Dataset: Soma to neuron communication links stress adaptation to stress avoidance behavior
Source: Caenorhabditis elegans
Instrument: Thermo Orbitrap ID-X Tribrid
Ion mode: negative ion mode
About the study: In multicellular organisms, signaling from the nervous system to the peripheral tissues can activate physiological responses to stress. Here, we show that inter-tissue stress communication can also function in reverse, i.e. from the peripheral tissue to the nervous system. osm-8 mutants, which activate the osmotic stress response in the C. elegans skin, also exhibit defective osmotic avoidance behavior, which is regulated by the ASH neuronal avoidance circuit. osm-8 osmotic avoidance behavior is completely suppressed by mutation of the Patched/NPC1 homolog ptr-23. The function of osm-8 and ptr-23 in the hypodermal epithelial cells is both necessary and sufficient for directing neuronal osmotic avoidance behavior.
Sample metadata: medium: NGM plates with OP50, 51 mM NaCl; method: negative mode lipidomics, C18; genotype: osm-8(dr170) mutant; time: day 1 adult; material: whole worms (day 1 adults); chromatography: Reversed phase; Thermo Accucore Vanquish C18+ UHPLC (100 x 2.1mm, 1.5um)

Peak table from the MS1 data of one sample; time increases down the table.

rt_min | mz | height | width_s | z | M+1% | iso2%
10.06 | 816.566 | 5.0e4 | 11 | - | - | -
10.06 | 323.150 | 4.9e4 | 85 | - | - | -
10.06 | 404.201 | 4.5e4 | 44 | - | - | -
10.06 | 575.271 | 4.4e4 | 35 | - | - | -
10.06 | 607.334 | 4.0e4 | 17 | - | - | -
10.09 | 429.213 | 1.5e5 | 614 | - | - | -
10.09 | 767.557 | 1.1e5 | 11 | - | - | -
10.09 | 402.221 | 6.8e4 | 9 | - | - | -
10.09 | 577.323 | 4.6e4 | 17 | - | - | -
10.09 | 321.192 | 4.5e4 | 61 | - | - | -
10.12 | 301.129 | 2.5e5 | 996 | - | - | -
10.12 | 415.161 | 5.5e4 | 26 | - | - | -
10.12 | 457.317 | 5.5e4 | 44 | - | - | -
10.12 | 270.252 | 4.4e4 | 59 | - | - | -
10.12 | 376.206 | 4.2e4 | 24 | - | - | -
10.12 | 474.243 | 4.1e4 | 17 | - | - | -
10.12 | 314.169 | 4.0e4 | 14 | - | - | -
10.14 | 589.323 | 1.2e5 | 14 | 1 | 40 | -
10.14 | 731.387 | 1.2e5 | 11 | 1 | 61 | -
10.14 | 585.360 | 1.1e5 | 12 | - | - | -
10.14 | 569.296 | 6.3e4 | 9 | - | - | -
10.14 | 661.344 | 6.0e4 | 8 | - | - | -
10.14 | 425.291 | 6.0e4 | 82 | - | - | -
10.14 | 585.290 | 5.6e4 | 8 | - | - | -
10.14 | 745.402 | 5.4e4 | 9 | - | - | -
10.14 | 439.379 | 5.2e4 | 46 | - | - | -
10.14 | 551.307 | 5.0e4 | 24 | - | - | -
10.14 | 507.281 | 5.0e4 | 277 | - | - | -
10.14 | 270.216 | 4.8e4 | 72 | - | - | -
10.14 | 673.345 | 4.6e4 | 6 | - | - | -
10.14 | 467.338 | 3.9e4 | 26 | - | - | -
10.17 | 667.332 | 1.4e5 | 11 | 1 | 50 | -
10.17 | 699.321 | 9.8e4 | 9 | - | - | -
10.17 | 501.234 | 7.5e4 | 27 | - | - | -
10.17 | 302.169 | 6.8e4 | 33 | - | - | -
10.17 | 707.366 | 6.7e4 | 6 | - | - | -
10.17 | 798.529 | 6.6e4 | 9 | - | - | -
10.17 | 513.270 | 6.5e4 | 14 | - | - | -
10.17 | 926.513 | 6.0e4 | 6 | - | - | -
10.17 | 543.281 | 5.7e4 | 15 | - | - | -
10.17 | 288.117 | 5.5e4 | 38 | - | - | -
10.17 | 420.232 | 5.4e4 | 218 | - | - | -
10.17 | 605.318 | 5.3e4 | 128 | - | - | -
10.17 | 371.134 | 5.2e4 | 85 | - | - | -
10.17 | 367.176 | 5.0e4 | 30 | - | - | -
10.17 | 605.282 | 4.9e4 | 14 | - | - | -
10.17 | 520.284 | 4.9e4 | 12 | - | - | -
10.17 | 401.291 | 4.8e4 | 70 | - | - | -
10.17 | 499.328 | 4.4e4 | 27 | - | - | -
10.17 | 344.179 | 3.8e4 | 41 | - | - | -
10.19 | 621.305 | 1.2e5 | 9 | - | - | -
10.19 | 713.495 | 1.1e5 | 6 | - | - | -
10.19 | 793.607 | 6.7e4 | 6 | - | - | -
10.19 | 274.101 | 6.6e4 | 103 | - | - | -
10.19 | 559.349 | 5.7e4 | 136 | - | - | -
10.19 | 573.328 | 5.0e4 | 26 | - | - | -
10.19 | 483.369 | 4.9e4 | 96 | - | - | -
10.19 | 744.555 | 4.4e4 | 8 | - | - | -
10.19 | 527.250 | 4.4e4 | 18 | - | - | -
10.19 | 623.303 | 4.3e4 | 9 | - | - | -
10.19 | 433.281 | 4.2e4 | 11 | - | - | -
10.19 | 415.306 | 4.0e4 | 23 | - | - | -
10.19 | 411.275 | 3.9e4 | 18 | - | - | -
10.22 | 345.119 | 4.7e4 | 35 | - | - | -
10.22 | 545.333 | 4.1e4 | 33 | - | - | -
10.22 | 409.296 | 4.0e4 | 40 | - | - | -
10.24 | 724.515 | 2.0e5 | 8 | 1 | 41 | -
10.24 | 314.010 | 7.0e4 | 151 | - | - | -
10.24 | 397.259 | 5.8e4 | 70 | - | - | -
10.24 | 353.306 | 4.7e4 | 15 | - | - | -
10.24 | 593.318 | 4.5e4 | 35 | - | - | -
10.24 | 439.306 | 3.8e4 | 32 | - | - | -
10.27 | 934.578 | 1.7e5 | 9 | 1 | 52 | -
10.27 | 455.265 | 7.2e4 | 59 | - | - | -
10.27 | 505.229 | 6.8e4 | 467 | - | - | -
10.29 | 722.464 | 5.2e4 | 6 | - | - | -
10.29 | 836.541 | 4.4e4 | 11 | - | - | -
10.29 | 327.108 | 3.9e4 | 11 | - | - | -
10.32 | 897.549 | 1.5e5 | 8 | 1 | 47 | -
10.32 | 451.255 | 4.2e4 | 15 | - | - | -
10.34 | 659.547 | 9.2e4 | 8 | - | - | -
10.37 | 712.492 | 1.9e5 | 11 | - | - | -
10.37 | 662.477 | 1.3e5 | 8 | - | - | -
10.39 | 1030.597 | 5.7e4 | 12 | 1 | 67 | -
10.39 | 381.301 | 4.3e4 | 35 | - | - | -
10.42 | 314.078 | 6.3e4 | 8 | - | - | -
10.42 | 297.098 | 3.8e4 | 24 | - | - | -
10.44 | 297.047 | 1.0e5 | 11 | - | - | -
10.44 | 791.591 | 9.2e4 | 11 | - | - | -
10.44 | 869.563 | 8.2e4 | 14 | 1 | 59 | -
10.44 | 809.534 | 7.6e4 | 9 | - | - | -
10.44 | 549.525 | 4.1e4 | 6 | - | - | -
10.47 | 760.513 | 2.6e5 | 9 | 1 | 44 | -
10.47 | 849.620 | 1.7e5 | 8 | 1 | 54 | -
10.47 | 433.171 | 4.8e4 | 15 | - | - | -
10.47 | 315.075 | 4.3e4 | 9 | - | - | -
10.50 | 787.630 | 1.1e5 | 6 | - | - | -
10.52 | 700.324 | 2.4e5 | 15 | 1 | 30 | -
10.52 | 467.447 | 9.2e4 | 8 | - | - | -
10.55 | 598.305 | 1.5e5 | 9 | 1 | 45 | 27
